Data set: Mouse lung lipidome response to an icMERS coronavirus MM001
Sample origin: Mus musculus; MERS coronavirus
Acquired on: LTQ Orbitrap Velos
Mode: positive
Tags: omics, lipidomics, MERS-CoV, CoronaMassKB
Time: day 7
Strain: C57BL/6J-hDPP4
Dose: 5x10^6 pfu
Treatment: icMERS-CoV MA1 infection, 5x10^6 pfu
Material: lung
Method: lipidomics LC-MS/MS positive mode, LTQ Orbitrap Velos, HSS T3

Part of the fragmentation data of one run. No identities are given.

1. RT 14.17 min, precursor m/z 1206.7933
113.059 5
117.091 7
119.050 4
121.065 20
131.070 11
133.086 100
135.080 7
147.080 20
149.096 14
163.112 7
165.091 8
175.096 8
177.112 15
191.107 5
193.121 5
247.205 59
273.221 5
291.231 47

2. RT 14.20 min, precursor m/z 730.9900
90.063 7
102.068 8
117.091 7
121.065 14
124.080 5
131.070 15
133.086 100
134.089 13
147.080 5
165.091 11
175.096 9
177.112 26
178.115 7
221.138 6
261.221 19
262.224 9
305.247 24
306.251 12

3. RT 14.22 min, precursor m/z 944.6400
90.063 14
121.065 15
122.070 6
131.071 8
133.086 100
134.089 17
135.081 5
147.081 10
165.091 7
177.112 11
178.114 6
247.206 45
248.209 28
249.211 6
291.232 38
292.235 35
293.237 13
769.967 5

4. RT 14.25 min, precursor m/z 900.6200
90.063 13
117.091 7
121.065 15
131.070 10
133.086 100
134.089 24
147.080 12
149.096 7
163.112 6
165.091 11
177.112 15
178.116 6
247.206 42
248.209 30
249.212 7
291.232 38
292.235 34
293.239 11

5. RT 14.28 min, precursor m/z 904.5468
96.021 17
101.060 52
111.044 44
115.075 22
121.065 100
133.086 49
165.091 47
183.101 44
187.096 58
201.112 76
241.144 42
255.159 37
287.149 30
301.164 36
494.856 19
498.231 17
555.888 17
848.343 16

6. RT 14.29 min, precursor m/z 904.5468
301.152 18
387.249 7
441.311 9
487.423 32
587.487 8
627.321 11
641.372 13
687.487 55
715.510 15
773.642 10
799.789 8
817.575 8
827.731 16
833.385 8
845.835 7
869.541 9
886.586 33
887.628 100

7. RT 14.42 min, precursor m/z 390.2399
154.141 3
172.116 14
219.166 20
223.107 4
292.198 100
306.227 89
307.171 18
362.263 5
372.328 4

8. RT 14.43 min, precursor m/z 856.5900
90.063 14
117.091 5
121.065 15
131.070 12
133.086 100
134.089 25
147.080 12
149.096 8
163.112 6
165.091 11
175.096 7
177.112 18
247.206 42
248.209 28
249.212 9
291.232 39
292.235 35
293.238 15

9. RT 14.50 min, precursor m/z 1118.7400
113.061 6
117.091 9
121.065 25
131.070 17
133.086 100
135.081 11
147.080 26
149.096 19
163.114 6
165.090 12
167.105 5
177.112 15
247.206 84
273.218 5
291.232 50
391.879 4
603.038 5
928.916 5

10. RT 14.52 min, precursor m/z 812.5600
90.063 24
121.065 37
122.068 12
131.070 10
133.086 100
134.089 24
147.080 28
148.084 11
149.096 10
163.112 14
165.091 14
177.112 11
247.205 67
248.209 58
249.212 20
291.232 32
292.235 30
293.238 11

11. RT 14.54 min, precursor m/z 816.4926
631.631 9
711.572 3
755.527 3
780.596 2
798.879 11
799.624 100

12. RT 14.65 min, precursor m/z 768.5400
90.063 16
121.065 18
122.068 7
131.070 10
133.086 100
134.089 22
147.080 13
165.091 20
166.094 9
177.112 17
178.115 7
191.106 6
247.206 36
248.209 25
249.212 11
291.232 35
292.235 37
293.238 15

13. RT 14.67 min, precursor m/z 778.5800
177.093 4
221.156 4
265.209 3
309.299 3
315.390 3
320.826 3
342.961 3
353.297 3
505.457 3
591.494 15
592.507 62
593.483 100
679.196 28
726.688 3
748.282 4
760.740 8
761.676 37
770.275 37

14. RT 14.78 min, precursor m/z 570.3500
104.107 4
184.073 100
185.077 36
186.078 20
483.248 5
552.334 3
570.343 5

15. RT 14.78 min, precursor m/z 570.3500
184.109 81
185.089 28
186.088 13
385.350 3
465.270 3
483.365 2
503.450 3
550.533 3
551.491 54
552.454 100
553.496 6
561.622 5

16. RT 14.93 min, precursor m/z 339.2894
97.127 3
121.123 3
135.108 4
149.177 3
151.084 4
217.139 100
247.292 6
265.264 12
293.340 2
303.301 7
321.316 51
322.296 4

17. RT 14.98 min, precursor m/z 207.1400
95.059 3
121.113 4
129.124 10
133.174 10
135.116 7
137.138 13
144.959 8
147.071 10
149.158 22
151.183 37
151.829 5
163.185 67
165.163 29
166.066 13
170.974 4
179.138 20
189.214 100
190.191 6

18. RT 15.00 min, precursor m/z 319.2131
135.108 2
163.152 2
191.190 2
193.111 3
197.218 26
207.147 17
219.253 5
261.228 3
263.172 100
283.324 3
301.302 31

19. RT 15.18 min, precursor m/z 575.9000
102.068 8
104.107 4
106.050 14
121.065 30
124.081 6
131.070 10
133.086 100
147.081 7
165.091 23
175.096 7
177.112 34
184.073 8
199.125 5
209.116 9
221.138 9
261.221 23
305.247 29
390.308 27

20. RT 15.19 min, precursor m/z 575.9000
390.382 8
470.467 2
497.107 15
557.453 8
558.461 3
559.471 3
567.159 100
567.992 10

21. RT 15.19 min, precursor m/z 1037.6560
104.107 19
125.000 2
184.073 100
476.313 4
494.324 23
544.340 5

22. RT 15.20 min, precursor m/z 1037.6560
476.405 15
494.384 82
495.024 3
508.400 7
526.423 12
544.390 100
558.414 7
647.505 41
677.478 7

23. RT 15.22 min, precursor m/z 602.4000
90.063 5
102.068 7
104.107 4
117.091 6
124.081 3
131.070 5
133.086 100
134.089 13
135.090 5
175.097 3
177.112 34
178.115 7
184.073 8
221.138 9
415.254 3
416.257 9
417.259 14
498.167 3

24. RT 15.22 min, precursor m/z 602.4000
415.321 6
416.319 16
417.296 19
494.391 3
502.881 13
503.497 4
544.460 4
550.226 2
584.493 6
585.581 14
594.123 100

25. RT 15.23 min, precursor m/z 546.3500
104.107 3
184.073 100
185.077 36
186.078 24
207.998 5
339.289 3
459.248 4
528.335 2

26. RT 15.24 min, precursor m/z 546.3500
184.092 70
185.078 29
186.097 18
208.061 3
441.356 2
459.331 3
526.450 3
527.472 13
528.451 100
529.298 4
537.957 10

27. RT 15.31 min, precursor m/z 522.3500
104.107 4
184.073 100
185.077 36
186.077 24
504.334 4
522.344 4

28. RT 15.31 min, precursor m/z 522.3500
184.064 66
185.078 33
186.096 19
502.438 3
503.573 6
504.446 100

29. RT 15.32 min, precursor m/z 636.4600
90.063 14
121.065 13
133.086 100
134.089 32
135.090 9
165.091 17
166.094 10
177.112 26
178.116 13
184.074 12
209.118 9
247.206 16
248.209 15
291.232 32
292.236 39
293.239 31
493.291 9
619.433 19

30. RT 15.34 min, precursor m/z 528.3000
91.054 3
93.070 3
95.086 2
120.089 2
121.101 2
131.085 2
181.025 3
184.073 2
227.200 7
228.204 7
229.207 4
385.273 20
386.277 17
387.280 100

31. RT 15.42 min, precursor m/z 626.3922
184.158 3
317.391 3
353.375 3
356.240 5
441.406 9
494.439 10
495.482 28
526.254 16
550.793 5
566.513 9
567.285 6
568.503 100
594.472 5
608.569 17
609.447 10
611.562 3
617.655 83
618.515 5

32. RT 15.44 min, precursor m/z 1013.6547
104.107 19
116.071 2
184.073 100
476.314 5
494.324 25
520.340 6

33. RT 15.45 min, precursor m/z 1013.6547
476.392 13
494.417 89
502.439 10
508.446 8
520.412 100
534.431 6
623.529 41
677.543 7
996.752 3

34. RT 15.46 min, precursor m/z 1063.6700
494.424 9
495.449 14
496.440 5
502.482 9
520.459 93
526.467 12
534.501 7
544.458 100
558.473 8
568.458 13
569.447 21
570.452 10
597.559 4
598.562 5
672.562 7
673.594 5
703.464 8
727.519 8

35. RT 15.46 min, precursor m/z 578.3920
95.085 4
104.107 8
133.086 3
184.073 100

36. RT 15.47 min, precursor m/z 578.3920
184.052 10
391.437 3
520.423 100
560.474 12
561.403 13
569.399 8

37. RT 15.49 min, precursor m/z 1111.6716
104.107 20
125.000 3
184.073 100
544.340 3
550.329 3
568.340 14

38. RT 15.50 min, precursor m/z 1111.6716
526.463 9
544.432 80
550.454 13
558.493 5
568.437 100
582.540 8
647.557 35
751.509 6
1052.700 2

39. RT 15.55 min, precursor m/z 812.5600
90.063 13
121.065 15
122.068 7
131.070 9
133.086 100
134.089 23
147.080 15
148.084 6
149.096 10
165.091 12
177.112 16
184.073 7
247.206 34
248.209 26
249.211 9
291.232 35
292.235 35
293.238 16

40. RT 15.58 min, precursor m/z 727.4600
708.799 6
709.666 100
710.649 27

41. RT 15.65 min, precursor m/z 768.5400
90.063 18
121.065 20
122.068 7
131.070 10
133.086 100
134.089 29
135.090 6
147.081 14
149.096 10
165.091 15
177.112 17
178.116 7
247.206 31
248.209 26
249.212 10
291.232 33
292.236 34
293.239 19

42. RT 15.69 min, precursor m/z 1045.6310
116.995 8
121.065 9
131.071 9
133.086 100
134.089 10
147.081 13
149.096 10
165.092 12
177.112 19
260.044 7
261.221 43
262.224 16
305.247 43
306.251 28
346.842 8
471.094 8
614.786 9
750.378 7

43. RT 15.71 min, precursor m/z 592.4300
90.063 11
104.107 39
121.065 17
133.086 61
134.089 21
135.090 8
165.091 12
166.094 8
177.112 11
184.073 100
247.206 14
248.209 14
249.212 9
291.232 18
292.235 26
293.238 19
532.251 10
533.254 62

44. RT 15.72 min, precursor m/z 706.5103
121.065 19
131.070 8
133.086 100
134.089 5
147.080 14
149.096 7
163.112 5
165.091 20
177.112 20
184.073 51
191.106 5
209.117 7
247.206 43
248.209 9
273.222 7
291.232 57
292.236 11
706.510 11

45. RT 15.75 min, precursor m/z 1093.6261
520.628 3
521.495 5
522.618 3
531.498 4
550.419 7
568.436 100
569.284 8
570.482 3
578.726 2
591.560 2
592.482 3
623.613 3
691.724 2
990.657 3
1032.119 7
1032.724 6
1075.751 6
1076.809 3

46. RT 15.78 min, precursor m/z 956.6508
117.091 6
121.065 20
131.070 12
133.086 100
135.080 5
147.080 19
149.096 9
163.112 6
165.091 15
175.096 7
177.112 18
191.107 4
193.122 5
209.117 5
261.221 69
287.237 6
303.267 4
305.247 67

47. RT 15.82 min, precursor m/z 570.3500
104.107 52
105.110 14
125.000 2
184.073 100
185.077 31
186.078 20
552.335 9
570.346 13

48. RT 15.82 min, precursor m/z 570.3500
184.093 23
185.077 8
186.098 3
550.458 3
551.476 88
552.430 100

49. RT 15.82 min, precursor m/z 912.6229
117.091 5
121.065 17
131.070 13
133.086 100
135.080 5
147.080 15
149.096 6
163.112 7
165.091 15
175.096 6
177.112 17
191.107 5
193.122 4
209.117 4
261.221 68
287.237 6
303.268 3
305.248 69

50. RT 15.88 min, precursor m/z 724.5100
90.063 18
121.065 18
131.071 8
133.086 100
134.089 27
135.091 6
147.080 14
149.095 7
165.091 14
166.095 8
177.112 15
178.115 8
247.206 35
248.209 28
249.212 10
291.232 39
292.235 40
293.238 22

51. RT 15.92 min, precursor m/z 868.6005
117.091 4
121.065 18
131.070 12
133.086 100
147.080 16
149.096 7
163.111 4
165.091 15
175.096 7
177.112 19
184.073 4
191.106 5
193.122 5
209.117 5
261.221 59
287.237 7
303.267 3
305.247 66

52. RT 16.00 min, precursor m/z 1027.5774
104.107 82
105.111 8
121.946 5
139.824 5
182.040 5
184.073 100
185.076 17
432.280 6
482.324 18
483.326 24
484.328 8
544.345 9
545.342 20
546.345 16
568.687 5
618.071 6

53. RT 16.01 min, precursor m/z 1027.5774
361.353 17
385.411 5
482.436 4
483.379 6
484.395 4
502.360 46
508.366 14
526.384 100
544.456 4
545.412 6
546.548 4
648.652 3
1009.663 2

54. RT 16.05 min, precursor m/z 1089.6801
104.107 62
105.110 10
125.000 3
184.073 100
185.077 15
186.078 5
258.110 2
526.328 4
527.332 7
528.333 4
544.340 17
545.343 31
546.346 19

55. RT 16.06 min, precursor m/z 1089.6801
526.466 13
527.466 16
528.463 5
544.498 81
545.471 100
546.443 36
558.484 6
559.470 8
560.473 3
647.586 24
648.574 42
649.557 17
1071.936 5
1072.880 6

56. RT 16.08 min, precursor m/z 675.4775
102.128 3
104.107 67
184.073 100
258.111 3
429.865 2
526.328 14
544.339 77
616.178 5
633.174 2

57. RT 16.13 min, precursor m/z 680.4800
90.063 28
121.065 47
122.068 21
133.086 100
134.089 37
135.081 13
147.080 30
148.084 13
149.096 19
150.099 11
165.091 23
166.094 11
247.205 47
248.209 50
249.212 22
291.232 26
292.235 31
293.238 22

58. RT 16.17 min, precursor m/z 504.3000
361.385 24
362.412 22
363.412 100
444.392 6
445.419 5
486.452 22
487.502 34

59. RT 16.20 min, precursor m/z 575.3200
291.283 7
292.344 8
293.347 4
335.352 4
336.384 4
389.428 6
390.406 31
403.343 9
448.380 6
449.398 7
469.410 6
470.391 22
488.511 4
529.516 50
530.509 26
556.475 5
557.436 100
566.952 6

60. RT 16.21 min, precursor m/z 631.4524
114.068 6
121.101 8
155.010 34
166.122 63
167.126 29
184.073 29
203.180 13
246.089 100
247.092 45
250.224 6
297.258 24
315.268 65
317.061 9
371.297 6
389.304 49
469.271 23
603.172 6
613.345 11
